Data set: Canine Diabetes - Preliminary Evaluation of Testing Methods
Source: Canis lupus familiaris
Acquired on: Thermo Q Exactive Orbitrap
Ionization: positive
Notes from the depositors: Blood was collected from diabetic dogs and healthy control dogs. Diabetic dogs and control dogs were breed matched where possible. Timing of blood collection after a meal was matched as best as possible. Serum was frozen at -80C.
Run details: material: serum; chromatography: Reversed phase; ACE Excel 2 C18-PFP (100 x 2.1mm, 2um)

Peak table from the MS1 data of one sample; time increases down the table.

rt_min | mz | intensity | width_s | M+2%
7.25 | 144.0805 | 1.9e5 | 2 | -
7.26 | 174.0580 | 1.7e5 | 2 | -
7.26 | 156.5378 | 3.1e5 | 2 | -
7.26 | 144.0652 | 2.8e5 | 2 | 30
7.27 | 146.9801 | 2.9e5 | 13 | -
7.28 | 112.1119 | 6.9e5 | 2 | -
7.28 | 171.1121 | 2.0e5 | 2 | -
7.29 | 244.1536 | 3.8e5 | 2 | -
7.30 | 82.0221 | 4.4e5 | 8 | -
7.30 | 144.9819 | 6.1e5 | 18 | -
7.31 | 127.0387 | 3.2e5 | 2 | -
7.31 | 283.1743 | 6.3e5 | 2 | -
7.31 | 99.0138 | 3.2e5 | 13 | -
7.31 | 161.0644 | 1.8e5 | 2 | -
7.32 | 89.5067 | 1.0e6 | 10 | -
7.32 | 305.1561 | 8.4e5 | 2 | -
7.32 | 328.2320 | 1.8e5 | 2 | -
7.32 | 102.0066 | 1.8e5 | 7 | -
7.33 | 102.0607 | 1.8e5 | 12 | -
7.34 | 192.1378 | 5.6e5 | 3 | -
7.37 | 236.1274 | 3.8e5 | 2 | -
7.38 | 88.0756 | 2.2e5 | 14 | -
7.39 | 265.1209 | 3.6e5 | 2 | -
7.39 | 253.9781 | 1.7e5 | 5 | -
7.40 | 295.0051 | 1.0e6 | 5 | 6
7.40 | 285.0896 | 7.5e5 | 1 | -
7.40 | 258.1693 | 4.5e5 | 2 | -
7.40 | 367.1489 | 3.4e5 | 2 | -
7.40 | 336.0314 | 3.2e5 | 6 | -
7.40 | 218.9690 | 2.8e5 | 5 | -
7.41 | 79.0178 | 5.7e5 | 4 | -
7.41 | 310.9772 | 1.9e5 | 6 | -
7.41 | 145.0299 | 2.5e5 | 2 | -
7.42 | 180.5194 | 9.9e5 | 2 | -
7.42 | 156.5379 | 5.3e5 | 2 | -
7.42 | 150.0581 | 4.0e5 | 2 | -
7.42 | 188.5054 | 2.5e5 | 2 | -
7.42 | 188.1276 | 1.8e5 | 2 | -
7.42 | 178.0170 | 1.7e5 | 2 | -
7.42 | 201.0331 | 1.1e6 | 2 | -
7.42 | 257.0583 | 4.0e5 | 2 | -
7.42 | 130.0497 | 2.9e5 | 2 | -
7.42 | 285.1376 | 2.5e5 | 1 | -
7.42 | 133.0315 | 2.7e5 | 2 | -
7.43 | 79.0178 | 7.3e5 | 11 | -
7.43 | 184.0753 | 7.0e5 | 2 | -
7.43 | 128.0486 | 2.0e5 | 2 | -
7.43 | 156.0806 | 2.2e5 | 2 | -
7.44 | 111.5407 | 6.4e5 | 3 | -
7.44 | 293.1160 | 4.1e5 | 2 | -
7.45 | 307.9769 | 3.9e5 | 2 | -
7.45 | 231.1699 | 3.9e5 | 2 | -
7.45 | 215.0629 | 2.4e5 | 2 | -
7.46 | 223.1070 | 4.2e5 | 2 | -
7.46 | 132.0806 | 1.0e6 | 6 | -
7.46 | 136.1119 | 3.6e5 | 3 | -
7.46 | 209.1277 | 1.9e5 | 2 | -
7.46 | 83.5169 | 1.9e5 | 4 | -
7.47 | 140.5280 | 5.6e5 | 2 | -
7.47 | 206.0442 | 4.8e5 | 2 | -
7.47 | 276.1798 | 1.8e5 | 2 | -
7.47 | 131.5227 | 2.4e5 | 2 | -
7.48 | 82.0221 | 4.3e5 | 7 | -
7.48 | 215.0842 | 2.9e5 | 2 | -
7.49 | 102.0062 | 2.0e5 | 4 | -
7.49 | 146.0597 | 1.3e6 | 2 | -
7.50 | 109.0223 | 4.9e5 | 61 | -
7.50 | 170.0807 | 2.0e5 | 2 | -
7.51 | 173.0297 | 4.5e5 | 93 | -
7.51 | 183.1124 | 3.0e5 | 2 | -
7.51 | 117.0908 | 2.3e5 | 9 | -
7.51 | 194.1746 | 2.3e5 | 8 | -
7.51 | 156.0801 | 2.4e5 | 2 | -
7.52 | 111.5367 | 3.9e5 | 44 | -
7.52 | 240.0624 | 2.8e5 | 2 | -
7.52 | 123.0487 | 2.1e5 | 22 | -
7.52 | 197.1280 | 5.7e5 | 2 | -
7.52 | 349.1822 | 5.0e5 | 2 | -
7.52 | 327.2000 | 4.1e5 | 2 | -
7.52 | 413.1405 | 2.4e5 | 2 | -
7.52 | 102.0607 | 1.9e5 | 8 | -
7.52 | 243.1822 | 2.4e5 | 4 | -
7.53 | 217.0965 | 1.8e5 | 2 | -
7.54 | 89.5066 | 1.1e6 | 6 | -
7.54 | 83.5168 | 2.0e5 | 1 | -
7.55 | 104.0301 | 9.6e5 | 53 | -
7.55 | 296.1598 | 1.8e5 | 2 | -
7.55 | 128.0488 | 3.8e5 | 3 | -
7.55 | 102.0065 | 2.0e5 | 6 | -
7.56 | 179.0721 | 8.5e5 | 2 | -
7.56 | 379.1189 | 1.9e5 | 2 | -
7.56 | 147.5308 | 1.8e5 | 2 | -
7.56 | 131.1065 | 2.5e5 | 8 | -
7.56 | 166.1435 | 2.0e5 | 8 | -
7.57 | 146.0597 | 1.1e6 | 2 | -
7.57 | 110.5217 | 6.0e5 | 66 | -
7.57 | 224.0910 | 8.4e5 | 2 | -
7.57 | 73.0648 | 2.4e5 | 9 | -
7.57 | 248.0038 | 2.0e5 | 3 | -
7.57 | 152.0358 | 2.4e5 | 2 | -
7.58 | 89.5066 | 1.1e6 | 3 | -
7.58 | 94.0450 | 1.1e6 | 56 | -
7.58 | 82.0221 | 4.6e5 | 6 | -
7.59 | 103.0314 | 2.8e5 | 46 | -
7.59 | 83.5168 | 1.9e5 | 1 | -
7.59 | 183.1123 | 6.9e5 | 2 | -
7.59 | 172.0963 | 2.7e5 | 2 | -
7.59 | 190.1068 | 2.3e5 | 2 | -
7.59 | 313.0879 | 1.7e5 | 2 | -
7.61 | 74.0229 | 3.0e5 | 1 | -
7.61 | 261.1219 | 8.5e5 | 1 | -
7.61 | 111.5406 | 8.4e5 | 4 | -
7.61 | 651.2219 | 2.7e5 | 2 | -
7.61 | 119.0895 | 2.3e5 | 2 | -
7.61 | 77.0377 | 1.9e5 | 1 | -
7.62 | 230.0971 | 9.2e5 | 2 | -
7.62 | 134.0928 | 2.2e5 | 2 | -
7.62 | 305.0205 | 2.2e5 | 3 | -
7.62 | 162.1095 | 4.1e5 | 2 | -
7.62 | 151.0348 | 3.4e5 | 61 | -
7.62 | 225.1513 | 3.4e5 | 4 | -
7.62 | 360.2006 | 2.7e5 | 2 | -
7.62 | 74.0234 | 1.3e6 | 2 | -
7.62 | 115.0531 | 1.0e6 | 2 | -
7.62 | 170.0601 | 9.3e5 | 2 | -
7.62 | 447.1319 | 4.9e5 | 2 | -
7.62 | 158.0593 | 2.9e5 | 2 | -
7.62 | 219.0748 | 2.4e5 | 2 | -
7.62 | 632.7492 | 2.1e5 | 1 | -
7.62 | 143.0721 | 1.3e6 | 2 | -
7.62 | 205.4028 | 1.1e6 | 2 | -
7.62 | 204.7859 | 9.0e5 | 2 | -
7.62 | 221.0923 | 8.5e5 | 2 | -
7.62 | 151.5441 | 7.1e5 | 3 | -
7.62 | 142.5389 | 5.8e5 | 3 | -
7.62 | 204.0900 | 5.3e5 | 2 | -
7.62 | 142.0644 | 4.9e5 | 1 | -
7.62 | 203.0819 | 3.4e5 | 2 | -
7.62 | 77.0380 | 3.4e5 | 1 | -
7.63 | 163.0519 | 1.3e6 | 3 | -
7.63 | 157.0757 | 3.7e5 | 2 | -
7.63 | 228.0823 | 1.3e6 | 2 | -
7.63 | 243.0528 | 9.6e5 | 3 | -
7.63 | 244.1527 | 8.4e5 | 2 | -
7.63 | 224.0702 | 5.8e5 | 2 | -
7.63 | 249.0598 | 4.2e5 | 2 | -
7.63 | 237.0859 | 4.0e5 | 2 | -
7.63 | 346.1539 | 3.4e5 | 1 | -
7.64 | 89.5065 | 1.0e6 | 2 | -
7.64 | 158.0837 | 1.9e5 | 2 | -
7.64 | 79.0178 | 8.3e5 | 5 | -
7.64 | 113.9635 | 3.3e5 | 93 | -
7.64 | 163.5541 | 2.2e5 | 1 | -
7.64 | 431.1678 | 1.8e5 | 3 | -
7.64 | 217.0960 | 8.0e5 | 2 | -
7.64 | 113.0353 | 3.0e5 | 2 | -
7.65 | 138.0546 | 9.3e5 | 2 | -
7.65 | 120.0442 | 7.3e5 | 2 | -
7.65 | 358.2058 | 2.0e5 | 1 | -
7.65 | 215.1247 | 2.6e5 | 6 | -
7.65 | 82.0220 | 4.5e5 | 1 | -
7.65 | 132.1017 | 1.9e5 | 3 | -
7.65 | 101.5276 | 1.8e5 | 5 | -
7.66 | 89.5066 | 1.0e6 | 1 | -
7.66 | 88.0232 | 2.5e5 | 23 | -
7.66 | 198.0757 | 1.9e5 | 2 | -
7.67 | 91.5237 | 1.7e5 | 4 | -
7.67 | 265.1541 | 2.9e5 | 2 | -
7.67 | 186.9559 | 2.0e5 | 49 | -
7.68 | 99.0138 | 2.7e5 | 4 | -
7.68 | 124.0755 | 2.8e5 | 2 | -
7.68 | 204.1225 | 1.7e5 | 2 | -
7.69 | 225.1226 | 8.3e5 | 2 | -
7.69 | 226.1043 | 3.4e5 | 2 | -
7.69 | 83.5168 | 1.7e5 | 3 | -
7.69 | 79.0178 | 5.2e5 | 2 | -
7.69 | 264.1416 | 2.0e5 | 2 | -
7.70 | 261.1225 | 1.1e6 | 2 | -
7.70 | 82.0221 | 4.6e5 | 3 | -
7.70 | 185.1280 | 2.5e5 | 2 | -
7.70 | 393.2082 | 4.0e5 | 2 | -
7.70 | 371.2265 | 2.8e5 | 2 | -
7.70 | 102.0052 | 1.7e5 | 3 | -
7.70 | 95.0438 | 1.9e5 | 13 | -
7.71 | 171.9925 | 5.8e5 | 224 | -
7.71 | 92.5222 | 5.7e5 | 48 | -
7.71 | 243.1821 | 3.2e5 | 6 | -
7.71 | 143.0393 | 3.1e5 | 47 | -
7.71 | 83.5168 | 1.8e5 | 2 | -
7.72 | 77.9985 | 1.7e5 | 7 | -
7.72 | 70.0125 | 1.2e6 | 20 | -
7.72 | 173.0298 | 4.7e5 | 95 | -
7.72 | 235.1103 | 2.8e5 | 2 | 8
7.73 | 100.0289 | 3.6e5 | 97 | -
7.73 | 296.1482 | 2.9e5 | 2 | -
7.73 | 111.1166 | 2.4e5 | 2 | -
7.73 | 109.0415 | 1.7e5 | 10 | -
7.74 | 251.1019 | 4.0e5 | 2 | -
7.74 | 174.1121 | 3.3e5 | 2 | -
7.74 | 89.5066 | 1.2e6 | 7 | -
